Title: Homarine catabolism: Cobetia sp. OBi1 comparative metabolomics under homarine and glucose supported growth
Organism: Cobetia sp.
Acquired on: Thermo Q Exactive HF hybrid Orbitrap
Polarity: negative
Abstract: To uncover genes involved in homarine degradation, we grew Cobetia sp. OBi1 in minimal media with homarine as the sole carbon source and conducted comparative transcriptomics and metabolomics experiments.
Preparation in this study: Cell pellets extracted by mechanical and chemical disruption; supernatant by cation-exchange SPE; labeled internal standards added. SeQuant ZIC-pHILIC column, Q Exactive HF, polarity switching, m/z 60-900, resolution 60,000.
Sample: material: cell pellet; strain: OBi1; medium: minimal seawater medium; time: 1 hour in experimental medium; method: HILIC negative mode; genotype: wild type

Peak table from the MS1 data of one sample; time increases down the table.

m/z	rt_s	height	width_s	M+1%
174.078	344	8.6e4	8	-
185.083	344	8.6e4	7	-
121.040	344	8.1e4	12	-
162.078	344	7.8e4	8	-
161.045	344	7.7e4	10	-
161.082	344	7.6e4	11	-
200.094	344	7.1e4	10	-
216.089	344	7.1e4	6	-
160.051	344	7.0e4	7	-
202.073	344	6.9e4	10	-
133.040	344	6.6e4	7	-
94.029	344	6.5e4	9	-
119.024	344	6.4e4	6	-
187.062	344	6.4e4	12	-
190.073	344	6.3e4	9	-
173.046	344	5.9e4	9	-
135.055	344	5.9e4	15	-
158.046	344	5.9e4	10	-
210.078	344	5.7e4	8	-
184.062	344	5.5e4	12	-
110.043	344	4.6e4	8	-
191.093	344	4.2e4	8	-
158.072	344	4.0e4	8	-
196.062	344	4.0e4	12	-
164.082	344	3.8e4	7	-
142.040	344	3.7e4	8	-
187.073	344	3.1e4	7	-
76.987	346	1.2e5	6	-
76.003	346	6.5e4	7	-
61.027	347	5.4e4	32	-
454.150	347	4.6e4	24	-
244.059	347	3.4e4	23	-
81.045	348	2.2e5	24	-
111.055	348	2.2e5	10	-
95.024	348	1.8e5	12	-
97.040	348	1.4e5	10	-
138.066	348	1.4e5	6	-
123.067	348	9.2e4	9	-
65.997	348	8.5e4	8	-
104.024	348	8.0e4	8	-
84.019	348	7.7e4	7	-
125.035	348	6.3e4	8	-
164.046	348	4.5e4	9	-
94.040	348	4.1e4	7	-
151.062	348	3.6e4	17	-
127.050	348	3.6e4	20	-
108.044	348	3.3e4	10	-
138.030	348	3.3e4	27	-
103.014	348	3.1e4	47	-
61.116	348	9.8e4	17	-
93.020	348	4.4e4	15	-
280.042	348	3.6e4	23	-
227.062	348	3.4e4	40	-
61.002	349	1.2e5	6	-
281.036	349	1.1e5	22	-
116.933	350	2.8e5	42	-
112.022	350	2.2e5	30	-
307.062	350	1.3e5	30	-
305.037	350	3.1e4	23	-
212.019	351	5.1e4	16	-
403.147	351	5.0e4	22	-
94.962	351	4.4e4	51	-
303.029	351	4.4e4	20	-
381.007	352	1.7e5	26	-
265.044	352	1.3e5	27	-
488.135	352	5.3e4	18	-
481.194	352	3.5e4	23	-
200.056	353	5.1e4	28	-
214.081	354	1.5e5	10	-
487.132	355	1.7e5	19	-
110.024	355	1.2e5	32	-
289.068	355	7.8e4	21	-
152.035	355	6.1e4	30	-
327.045	355	4.7e4	21	-
425.014	355	4.4e4	26	-
257.239	355	3.5e4	25	-
340.045	355	3.5e4	22	-
279.039	356	2.9e5	31	-
61.017	356	6.9e4	25	-
109.941	356	6.5e4	81	-
308.063	356	3.0e4	17	-
66.009	357	1.5e5	14	-
84.019	357	7.0e4	12	-
200.094	357	4.8e4	10	-
94.040	357	4.1e4	12	-
98.035	357	3.4e4	12	-
94.004	357	3.0e4	8	-
382.008	357	2.9e4	25	-
112.016	358	4.0e4	27	-
164.035	359	3.8e4	29	-
285.271	359	3.1e4	10	-
125.046	361	7.2e4	24	-
136.051	362	2.4e5	4	-
76.987	362	2.2e5	6	-
82.029	362	2.1e5	12	-
110.035	362	2.1e5	11	-
131.035	362	2.1e5	4	-
90.009	362	1.7e5	5	-
150.066	362	1.7e5	5	-
93.008	362	1.2e5	12	-
172.062	362	1.2e5	6	-
107.024	362	1.1e5	13	-
175.062	362	1.1e5	11	-
108.019	362	1.0e5	6	-
69.008	362	8.1e4	7	-
74.024	362	7.7e4	14	-
174.078	362	7.5e4	10	-
76.003	362	6.9e4	8	-
146.035	362	6.6e4	5	-
119.024	362	6.2e4	7	-
162.078	362	6.1e4	5	-
133.040	362	5.6e4	11	-
160.051	362	5.6e4	7	-
184.062	362	5.5e4	11	-
133.059	362	5.3e4	9	-
165.077	362	5.2e4	8	-
225.089	362	4.6e4	10	-
61.027	362	4.5e4	13	-
115.014	362	4.2e4	14	-
135.055	362	4.1e4	16	-
95.984	362	4.1e4	11	-
110.043	362	3.8e4	12	-
138.030	362	3.7e4	18	-
156.056	362	3.5e4	8	-
123.019	362	3.2e4	24	-
158.072	362	3.0e4	12	-
360.998	362	3.0e4	14	-
120.019	362	3.0e4	6	-
99.044	362	3.0e4	10	-
131.035	365	9.4e4	12	-
172.007	365	3.4e4	26	-
191.093	365	3.0e4	13	-
154.086	366	1.3e5	248	-
61.036	366	6.2e4	92	-
134.046	367	9.9e4	33	-
121.029	368	1.1e5	75	-
61.115	368	7.9e4	5	-
61.002	369	1.9e5	8	-
158.016	369	4.1e4	77	-
93.019	370	6.9e4	4	-
170.082	370	2.9e4	58	-
210.059	371	2.0e5	23	-
214.080	372	2.1e5	49	-
61.005	372	4.1e4	11	-
127.050	372	3.4e4	19	-
113.035	373	1.6e5	155	-
371.068	373	7.3e4	13	-
112.039	373	4.3e4	23	-
157.008	373	4.1e4	20	-
149.046	374	4.4e4	6	-
134.071	374	3.7e4	6	-
212.133	375	5.0e4	10	-
61.115	376	1.0e5	10	-
129.030	376	3.2e4	41	-
211.277	377	4.7e4	45	-
212.878	377	4.5e4	47	-
91.021	378	1.4e5	65	-
212.131	378	6.5e4	26	-
336.899	378	6.2e4	59	-
61.027	378	5.5e4	39	-
125.899	378	5.3e4	41	-
98.966	378	5.0e4	16	-
120.030	378	3.5e4	16	-
257.239	378	3.0e4	7	-
214.082	379	2.2e5	11	-
115.075	379	2.0e5	300	-
61.010	379	5.0e4	13	-
146.097	379	3.3e4	29	-
61.998	380	1.1e5	19	-
111.936	380	3.1e4	40	-
105.045	382	2.3e5	5	-
130.040	382	1.9e5	5	-
131.035	382	1.8e5	5	-
148.051	382	1.6e5	10	-
118.040	382	1.4e5	6	-
159.067	382	1.4e5	5	-
157.051	382	1.4e5	10	-
171.067	382	1.4e5	5	-
163.062	382	1.4e5	10	-
122.035	382	1.3e5	10	-
134.035	382	1.3e5	12	-
90.009	382	1.2e5	10	-
124.051	382	1.2e5	19	-
124.990	382	9.9e4	43	-
96.056	382	9.9e4	5	-
146.072	382	9.1e4	10	-
144.056	382	9.1e4	5	-
136.034	382	8.8e4	26	-
173.083	382	8.0e4	5	-
172.062	382	7.4e4	12	-
198.078	382	7.4e4	10	-
175.062	382	6.7e4	10	-
116.024	382	5.9e4	9	-
184.062	382	5.3e4	7	-
187.062	382	5.0e4	6	-
119.024	382	4.8e4	16	-
202.073	382	3.7e4	7	-
145.051	383	2.6e5	6	-
68.013	383	2.4e5	8	-
136.051	383	1.9e5	11	-
